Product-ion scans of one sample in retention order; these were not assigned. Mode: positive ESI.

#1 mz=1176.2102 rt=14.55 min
149.039	36
167.019	17
221.064	49
222.074	19
238.895	22
344.835	16
359.026	19
414.950	19
418.995	14
420.136	18
460.937	59
461.850	25
534.941	32
535.928	33
595.016	14
595.978	26
609.107	14
668.917	36
669.851	13
670.197	20
729.989	16
743.094	37
744.031	38
757.064	17
788.885	21
789.882	100
802.956	15
803.908	18
818.126	20
863.977	35
876.992	27
877.949	70
891.978	32
951.937	16
966.064	77
1054.197	67

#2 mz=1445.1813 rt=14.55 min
148.990	12
166.923	20
221.068	38
222.922	16
281.146	14
298.768	20
460.915	17
461.735	19
490.208	13
534.882	26
595.001	29
596.859	20
668.943	19
669.943	25
671.931	13
728.910	13
730.903	28
878.989	17
925.022	51
938.020	14
983.633	13
984.611	30
985.042	46
998.047	13
1013.084	21
1057.859	17
1058.870	100
1072.816	23
1101.275	19
1144.931	12
1146.965	91
1147.375	26
1159.985	18
1234.142	19
1235.033	85
1323.111	49

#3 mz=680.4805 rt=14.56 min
158.934	1
226.866	1
283.090	1
409.112	1
439.256	4
494.973	2
495.359	50
496.154	2
551.359	64
552.316	3
607.121	2
607.470	87
608.155	5
662.866	2
663.567	100
664.384	2

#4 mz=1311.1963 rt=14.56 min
149.020	36
221.130	45
239.098	13
298.979	13
401.016	15
460.962	21
461.941	11
462.877	11
534.976	26
535.999	22
536.911	17
595.021	20
597.017	10
669.049	17
671.023	18
790.945	15
805.064	16
848.897	11
849.988	13
850.876	27
863.931	10
864.970	13
878.889	20
922.945	18
923.932	31
924.934	73
937.942	11
939.018	27
998.846	13
1012.968	57
1027.071	31
1098.942	10
1099.977	26
1101.073	100
1115.043	16
1189.132	46

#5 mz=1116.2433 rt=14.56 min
149.045	71
221.054	100
223.077	23
225.004	37
238.947	41
281.000	30
282.769	22
285.120	21
299.030	46
355.095	61
370.982	43
429.107	38
445.931	24
460.963	44
489.023	22
535.013	46
552.937	25
594.843	69
596.144	26
608.964	28
609.795	36
610.123	29
669.935	38
683.959	46
694.575	38
695.747	20
697.111	20
728.891	60
729.985	49
742.780	23
743.948	52
817.904	23
832.206	59
846.161	24
906.174	26
920.160	35

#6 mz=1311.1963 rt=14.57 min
167.055	6
221.084	8
225.043	4
239.095	32
240.096	6
299.062	6
355.070	5
534.971	4
608.989	5
610.987	4
670.954	4
804.940	6
864.906	4
878.958	10
893.012	6
924.874	7
938.925	11
952.979	5
967.030	7
998.891	6
1010.947	6
1011.945	12
1012.943	37
1025.998	7
1026.996	28
1086.962	8
1099.014	6
1100.017	19
1101.015	100
1115.067	17
1119.026	7
1175.033	6
1188.083	5
1189.085	53
1207.097	6
1277.157	6

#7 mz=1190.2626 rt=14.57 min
149.025	43
221.065	74
222.069	19
223.084	42
225.037	55
239.183	24
281.031	66
282.090	20
297.035	22
299.031	100
300.080	31
460.904	22
475.215	15
534.950	38
535.907	37
549.069	15
594.820	26
595.146	34
595.873	53
609.022	19
609.906	27
654.930	15
655.850	25
668.988	55
669.990	68
683.095	39
684.020	43
743.944	55
757.169	22
758.138	64
771.159	18
772.080	39
831.125	25
832.132	44
846.236	26
920.075	20

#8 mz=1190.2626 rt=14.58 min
167.055	16
221.084	49
223.063	48
225.043	18
239.095	76
281.051	11
297.082	43
299.062	100
300.062	34
355.069	17
475.002	14
534.968	13
535.970	25
549.022	20
594.937	15
608.988	28
609.989	26
624.039	13
668.956	26
669.955	33
683.007	44
684.008	48
742.975	29
743.974	33
757.025	46
758.026	83
771.080	33
772.078	61
817.993	20
831.043	24
832.044	73
845.094	33
846.096	74
906.065	20
920.114	45
994.129	14

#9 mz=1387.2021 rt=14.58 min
221.095	87
224.927	41
285.002	34
298.924	73
400.875	30
460.928	40
461.906	43
462.954	51
475.907	28
534.972	45
535.964	52
595.968	52
596.932	43
669.015	74
714.966	25
732.068	27
789.867	41
851.853	34
866.155	28
910.813	43
924.056	32
924.843	53
938.823	25
952.971	48
968.884	25
984.871	100
996.943	34
997.886	76
998.834	61
1070.875	34
1072.870	91
1086.854	81
1161.079	46
1174.965	69
1175.266	35
1177.055	40

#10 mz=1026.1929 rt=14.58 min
149.037	57
167.029	15
221.086	63
224.990	24
239.121	10
280.951	8
285.143	8
298.946	23
344.751	7
345.138	10
355.078	8
359.053	13
401.063	14
415.165	5
418.414	8
419.007	18
460.955	13
474.899	10
534.943	31
549.053	10
594.896	41
608.874	26
609.235	12
609.861	5
637.135	6
654.973	22
668.993	29
683.111	18
728.976	97
730.349	5
742.997	76
817.068	100
830.921	16
831.245	8
905.123	29
993.199	10

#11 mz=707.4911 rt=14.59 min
324.305	15
393.067	15
433.681	21
455.171	14
495.210	18
524.187	25
538.916	15
551.376	36
552.394	44
570.294	12
607.485	100
608.388	21
647.514	20
663.381	21
664.504	22
664.834	15

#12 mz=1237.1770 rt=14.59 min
148.990	33
166.989	12
220.999	29
400.834	12
460.968	25
461.897	25
535.949	32
536.937	28
594.934	22
595.954	31
596.952	24
670.948	37
729.956	13
730.874	22
776.811	12
791.049	16
804.948	29
849.004	13
849.891	22
850.900	35
864.909	28
878.900	12
922.886	29
924.889	58
939.013	41
953.119	11
1012.134	12
1012.957	29
1025.015	17
1025.754	12
1026.178	18
1026.992	100
1041.021	13
1101.056	23
1114.989	41
1115.353	54

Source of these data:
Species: Komagataella phaffii
MS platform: Orbitrap ID-X
Material: yeast cells
Method: reverse phase, positive mode, MSn (MS3) on Orbitrap ID-X
Data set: Komagataella phaffii lipids RP IDX
